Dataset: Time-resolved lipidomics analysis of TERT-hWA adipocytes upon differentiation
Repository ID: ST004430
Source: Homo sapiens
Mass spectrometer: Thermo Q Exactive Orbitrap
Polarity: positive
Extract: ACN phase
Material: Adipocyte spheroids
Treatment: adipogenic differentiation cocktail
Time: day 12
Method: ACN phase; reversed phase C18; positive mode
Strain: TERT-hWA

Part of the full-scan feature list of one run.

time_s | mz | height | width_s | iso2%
601 | 823.0245 | 7.9e4 | 14 | -
601 | 729.5920 | 6.8e4 | 22 | -
601 | 660.4974 | 6.8e4 | 30 | -
601 | 260.1493 | 5.9e4 | 22 | -
601 | 389.3458 | 5.5e4 | 25 | -
601 | 388.2547 | 4.9e4 | 360 | -
601 | 326.2537 | 4.3e4 | 65 | -
601 | 343.1728 | 4.2e4 | 62 | -
604 | 788.5224 | 1.8e5 | 27 | -
604 | 792.5503 | 1.6e5 | 14 | -
604 | 880.4821 | 9.3e4 | 27 | -
604 | 664.4927 | 9.2e4 | 16 | -
604 | 792.4273 | 7.3e4 | 14 | -
604 | 754.4640 | 7.1e4 | 22 | -
604 | 288.9553 | 5.3e4 | 46 | -
604 | 778.4962 | 5.3e4 | 11 | -
604 | 327.3812 | 4.4e4 | 16 | -
604 | 811.5930 | 4.0e4 | 19 | -
604 | 276.1809 | 3.9e4 | 242 | -
606 | 784.4856 | 1.1e5 | 14 | -
606 | 938.4323 | 9.3e4 | 14 | -
606 | 1006.4193 | 9.1e4 | 11 | -
606 | 789.5287 | 7.8e4 | 22 | -
606 | 456.2298 | 4.5e4 | 30 | -
606 | 408.3109 | 3.9e4 | 27 | -
609 | 722.5571 | 9.5e4 | 11 | -
612 | 352.2329 | 5.1e4 | 49 | -
612 | 452.3372 | 4.7e4 | 14 | -
612 | 342.3003 | 4.6e4 | 16 | -
612 | 306.1912 | 4.4e4 | 19 | -
612 | 316.2119 | 4.2e4 | 30 | -
612 | 470.4208 | 4.1e4 | 25 | -
612 | 480.1576 | 3.3e4 | 35 | -
615 | 774.5423 | 7.6e4 | 14 | -
615 | 828.8110 | 5.5e4 | 19 | -
615 | 264.9284 | 5.3e4 | 35 | -
615 | 385.2351 | 4.6e4 | 35 | -
615 | 278.2691 | 3.8e4 | 67 | -
615 | 308.2068 | 3.6e4 | 24 | -
617 | 318.2279 | 6.3e4 | 906 | -
